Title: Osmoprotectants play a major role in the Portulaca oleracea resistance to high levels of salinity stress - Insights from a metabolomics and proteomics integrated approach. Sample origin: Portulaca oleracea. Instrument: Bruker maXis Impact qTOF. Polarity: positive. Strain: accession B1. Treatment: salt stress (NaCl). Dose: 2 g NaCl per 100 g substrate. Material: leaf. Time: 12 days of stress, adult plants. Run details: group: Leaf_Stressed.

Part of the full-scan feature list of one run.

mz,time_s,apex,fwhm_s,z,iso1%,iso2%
116.0,872,3.5e3,40,-,-,-
233.9,872,3.1e3,43,-,-,-
108.5,873,1.5e4,49,-,-,-
97.0,875,2.2e4,73,-,-,-
118.1,876,1.0e4,13,-,-,-
149.0,881,4.9e3,6,-,-,-
98.0,882,1.0e4,66,-,-,-
243.9,885,5.5e3,48,-,-,-
118.1,885,1.0e4,9,-,-,-
284.9,886,3.4e3,38,-,-,-
316.3,887,3.0e3,6,-,-,-
261.9,889,6.1e3,45,-,-,-
338.3,891,2.3e4,17,1,24,-
118.1,892,8.1e3,2,-,-,-
118.1,894,8.6e3,1,-,-,-
335.3,894,3.2e3,4,-,-,-
339.3,895,3.4e3,1,-,-,-
339.3,896,4.0e3,4,-,-,-
118.1,897,8.8e3,3,-,-,-
167.0,898,3.7e3,11,-,-,-
220.0,899,3.7e3,9,-,-,-
124.1,900,3.5e3,10,-,-,-
118.1,900,8.1e3,44,-,-,-
307.2,900,5.0e3,6,-,-,-
329.2,900,4.6e3,7,-,-,-
279.2,905,7.4e3,3,-,-,-
317.1,906,7.6e3,4,1,31,-
446.2,906,2.9e3,2,-,-,-
301.1,906,9.0e4,4,1,16,2
149.0,906,8.9e4,4,1,9,-
205.1,906,3.5e4,4,1,16,-
279.2,906,8.3e3,2,1,29,-
579.3,906,4.8e3,4,1,43,-
316.1,906,3.6e3,3,-,-,-
124.1,907,4.4e3,3,-,-,-
124.1,909,5.3e3,4,-,-,-
228.2,914,4.0e3,2,-,-,-
722.5,916,3.9e3,6,-,-,-
228.2,917,7.1e3,4,1,19,-
727.5,917,3.4e3,6,1,34,-
383.3,917,5.1e3,13,-,-,-
339.3,918,9.8e3,12,1,37,-
678.5,919,6.8e3,5,1,45,-
282.3,919,3.5e3,19,-,-,-
683.4,919,4.2e3,5,-,-,-
634.5,920,1.0e4,5,-,-,-
327.2,920,4.6e3,4,-,-,-
295.2,921,6.1e3,5,-,-,-
522.6,921,4.5e3,47,-,-,-
635.5,921,4.3e3,6,-,-,-
315.2,921,1.7e4,4,1,21,16
639.4,921,4.5e3,6,-,-,-
262.2,921,4.1e3,4,-,-,-
590.4,922,1.2e4,5,1,37,11
327.3,922,6.0e3,3,1,22,-
595.4,922,5.9e3,5,1,42,-
305.3,922,3.3e3,4,-,-,-
371.3,922,4.6e3,5,-,-,-
546.4,923,1.2e4,6,-,-,-
551.4,923,6.7e3,5,1,43,-
507.3,924,1.0e4,5,1,34,-
547.4,924,7.2e3,8,-,-,-
441.3,924,3.2e3,3,-,-,-
502.4,924,7.8e3,6,1,34,-
458.3,924,5.6e3,5,-,-,-
397.3,924,4.3e3,5,-,-,-
227.1,925,5.4e3,5,-,-,-
375.3,925,1.6e4,5,1,21,-
419.3,925,1.3e4,5,1,31,-
463.3,925,1.3e4,5,1,27,-
441.3,925,3.5e3,2,-,-,-
425.2,927,1.4e4,4,1,23,-
254.2,928,9.5e3,5,1,18,-
158.2,929,3.5e3,50,-,-,-
270.3,930,4.5e3,5,-,-,-
550.6,934,4.1e3,81,-,-,-
637.9,937,3.0e3,22,-,-,-
124.1,937,9.6e3,94,-,-,-
570.4,937,3.0e3,1,-,-,-
329.2,938,1.9e4,4,1,22,-
219.1,938,5.8e3,4,-,-,-
149.0,938,8.3e3,5,-,-,-
570.5,940,3.1e3,3,-,-,-
309.2,940,3.5e3,4,-,-,-
280.3,942,3.6e3,5,-,-,-
251.0,943,4.8e3,4,-,-,-
650.4,943,3.2e3,4,-,-,-
606.4,944,3.9e3,5,-,-,-
562.3,945,3.2e3,5,-,-,-
102.1,946,9.6e3,40,-,-,-
567.3,946,3.4e3,5,-,-,-
556.4,946,4.3e3,6,1,49,-
523.3,946,4.0e3,5,1,44,-
87.0,947,3.8e3,63,-,-,-
512.4,947,5.9e3,6,1,44,-
479.2,947,4.1e3,4,-,-,-
385.3,948,2.2e4,3,-,-,-
517.4,948,3.7e3,6,-,-,-
473.3,948,6.8e3,5,1,34,-
468.4,949,6.3e3,5,1,35,-
275.3,949,5.2e3,4,-,-,-
424.4,949,5.6e3,5,1,35,-
407.3,949,5.5e3,4,1,25,-
341.3,949,4.9e4,5,1,20,3
385.3,949,2.7e4,2,1,23,-
297.2,949,1.7e4,5,1,22,-
363.3,949,1.5e4,5,1,24,-
429.3,949,1.4e4,5,1,25,-
357.2,949,5.8e3,5,-,-,-
319.3,950,1.9e4,5,1,22,-
380.3,950,4.2e3,4,-,-,-
401.3,950,3.3e3,5,-,-,-
421.3,951,3.4e3,4,-,-,-
284.3,952,3.4e3,54,-,-,-
102.1,952,9.5e3,4,-,-,-
355.3,953,1.1e4,8,-,-,-
619.4,954,3.4e3,22,-,-,-
658.5,954,4.2e3,28,-,-,-
614.5,954,6.4e3,27,-,-,-
102.1,955,9.8e3,2,-,-,-
570.5,955,7.4e3,29,-,-,-
102.1,956,9.2e3,1,-,-,-
575.4,957,4.9e3,23,-,-,-
102.1,957,9.9e3,3,-,-,-
526.4,957,1.0e4,26,1,33,-
531.4,958,5.6e3,28,1,45,-
488.4,958,3.1e3,8,-,-,-
421.4,958,4.1e3,12,-,-,-
482.4,958,9.1e3,25,1,31,-
399.3,959,1.6e4,25,1,27,-
487.4,959,1.0e4,23,1,28,-
438.4,959,5.7e3,27,-,-,-
385.3,959,3.3e3,2,-,-,-
443.3,959,1.7e4,25,-,-,-
333.3,960,5.0e3,23,-,-,-
355.3,960,1.7e4,18,1,25,-
377.3,961,8.7e3,25,-,-,-
579.9,962,3.8e3,17,-,-,-
102.1,963,1.0e4,4,-,-,-
102.1,965,1.0e4,2,-,-,-
444.3,966,4.2e3,28,-,-,-
195.1,966,3.7e3,12,-,-,-
102.1,968,1.1e4,6,-,-,-
415.3,968,3.2e3,17,-,-,-
421.4,970,3.5e3,7,-,-,-
256.3,973,9.4e3,5,1,20,-
425.3,977,6.5e3,5,1,31,-
369.3,980,5.2e3,5,-,-,-
311.3,980,3.9e3,7,-,-,-
102.1,981,1.1e4,17,-,-,-
265.3,982,5.6e3,5,-,-,-
282.3,982,5.1e4,6,1,20,-
194.1,982,3.4e3,7,-,-,-
247.2,983,2.9e3,6,-,-,-
393.3,986,1.1e4,2,-,-,-
397.3,987,9.3e3,19,-,-,-
149.0,987,4.1e3,13,-,-,-
270.3,987,3.9e3,6,-,-,-
413.3,988,5.9e3,10,-,-,-
371.2,990,3.1e3,23,-,-,-
393.3,992,3.0e4,6,-,-,-
393.3,994,3.4e4,3,1,27,6
457.3,994,2.9e3,3,-,-,-
409.3,995,6.0e3,11,-,-,-
371.3,995,5.7e3,6,-,-,-
457.3,998,4.4e3,12,-,-,-
393.3,999,1.4e4,2,-,-,-
393.3,1001,7.1e3,3,-,-,-
101.1,1003,1.2e4,96,-,-,-
479.2,1003,6.1e3,10,1,31,-
435.3,1003,3.5e3,7,-,-,-
323.1,1003,9.4e3,10,1,20,-
495.2,1003,5.1e3,11,1,34,-
305.1,1004,1.1e4,12,1,23,-
393.3,1009,4.7e3,1,-,-,-
667.0,1012,4.0e3,20,1,31,-
217.1,1012,3.1e3,88,-,-,-
609.4,1012,3.0e3,23,-,-,-
608.9,1012,4.2e3,21,-,-,-
393.3,1013,5.0e3,7,-,-,-
122.0,1014,2.6e4,17,-,-,-
273.1,1014,6.8e3,99,1,20,-
371.2,1014,6.3e3,11,-,-,-
523.3,1014,3.4e3,5,1,37,-
124.0,1014,1.2e4,9,-,-,-
611.4,1014,4.8e3,7,-,-,-
309.1,1014,4.1e3,100,-,-,-
611.9,1015,3.0e3,7,-,-,-
178.1,1015,1.4e4,9,-,-,-
159.0,1015,6.4e3,6,-,-,-
91.0,1015,8.8e3,6,-,-,-
669.9,1015,3.2e3,8,-,-,-
227.0,1016,1.1e4,5,-,-,-
132.0,1016,7.4e3,16,-,-,-
669.4,1016,4.4e3,8,1,43,-
439.2,1016,3.0e3,5,-,-,-
130.2,1016,5.2e3,11,-,-,-
102.1,1016,2.7e4,10,1,8,-
369.3,1016,7.0e3,7,-,-,-
256.3,1017,3.8e3,9,-,-,-
